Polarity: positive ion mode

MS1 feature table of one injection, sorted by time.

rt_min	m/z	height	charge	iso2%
11.52	101.070	1.2e1	-	-
11.52	110.019	6.1e1	-	-
11.53	469.228	6.1e1	-	-
11.53	112.515	2.2e1	-	-
11.53	573.203	2.1e1	-	-
11.54	223.989	2.0e1	-	-
11.55	115.968	4.2e1	-	-
11.56	632.198	5.5e1	-	-
11.57	145.952	1.4e1	-	-
11.57	302.984	9.1e0	-	-
11.58	261.224	7.5e1	-	-
11.58	542.317	4.7e1	-	-
11.58	145.976	1.0e1	-	-
11.58	128.951	4.3e1	-	-
11.60	523.295	1.1e2	-	-
11.60	172.984	1.5e1	-	-
11.61	572.232	1.8e1	-	-
11.61	113.020	1.7e1	-	-
11.62	538.299	9.5e1	-	-
11.62	511.241	2.2e1	-	-
11.63	337.272	5.5e1	-	-
11.63	540.308	8.4e0	-	-
11.63	142.966	1.5e1	-	-
11.64	158.966	1.1e2	-	-
11.64	639.178	1.4e1	-	-
11.67	141.964	9.8e1	-	-
11.68	637.195	4.3e1	-	-
11.69	125.964	1.8e1	-	-
11.71	507.271	7.7e1	-	-
11.71	269.173	1.3e1	-	-
11.72	632.204	5.8e1	-	-
11.72	100.013	2.0e1	-	-
11.72	623.228	1.4e1	-	-
11.72	114.083	7.1e0	-	-
11.73	633.200	9.7e1	-	-
11.73	635.205	9.1e1	-	-
11.73	140.997	3.2e1	-	-
11.73	515.311	2.1e1	-	-
11.73	172.979	1.5e1	-	-
11.74	601.262	4.7e1	-	-
11.74	101.071	1.8e1	-	-
11.74	497.323	4.3e1	-	-
11.75	241.888	5.3e1	-	-
11.75	637.200	3.6e1	-	-
11.75	112.956	1.1e1	-	-
11.77	113.963	8.3e1	-	-
11.77	100.960	9.0e0	-	-
11.77	1116.805	7.1e0	-	-
11.79	523.278	2.8e1	-	-
11.79	144.990	1.1e1	-	-
11.79	497.332	2.7e1	-	-
11.80	130.966	4.7e1	-	-
11.80	1471.375	1.3e1	-	-
11.81	112.518	2.6e1	-	-
11.81	274.860	9.1e0	-	-
11.82	101.009	7.3e0	-	-
11.83	279.234	9.4e1	-	-
11.83	100.013	1.9e1	-	-
11.83	1104.038	1.4e1	-	-
11.85	111.521	4.1e1	-	-
11.85	113.020	2.2e1	-	-
11.85	454.280	1.9e1	-	-
11.85	243.894	2.0e1	-	-
11.86	529.249	7.6e1	-	-
11.86	143.965	4.5e1	-	-
11.86	616.459	2.2e1	-	-
11.86	478.266	7.1e0	-	-
11.87	601.215	1.3e1	-	-
11.88	141.964	1.0e2	-	-
11.88	487.249	8.7e1	-	-
11.88	101.067	1.7e1	-	-
11.89	336.265	9.6e1	-	-
11.89	137.971	2.2e1	-	-
11.89	327.242	1.3e1	-	-
11.90	522.283	6.5e1	-	-
11.90	241.882	4.4e1	-	-
11.90	140.992	3.1e1	-	-
11.90	497.334	2.6e1	-	-
11.90	499.429	1.1e1	-	-
11.92	291.254	6.5e1	-	-
11.92	111.979	2.6e1	-	-
11.93	441.341	2.4e1	-	-
11.93	650.199	1.8e1	-	-
11.93	300.980	1.6e1	-	-
11.93	473.158	1.6e1	-	-
11.93	114.011	6.1e0	-	-
11.94	139.988	7.6e1	-	-
11.94	141.981	5.1e1	-	-
11.94	459.334	3.6e1	-	-
11.94	127.968	9.1e0	-	-
11.95	336.274	1.0e2	-	-
11.95	579.279	7.2e1	-	-
11.95	545.384	1.2e1	-	-
11.96	154.979	5.0e1	-	-
11.96	101.508	9.1e0	-	-
11.96	619.275	4.7e1	-	-
11.97	338.277	3.6e1	-	-
11.97	529.410	2.4e1	-	-
11.98	366.321	6.5e1	-	-
11.98	128.952	4.6e1	-	-
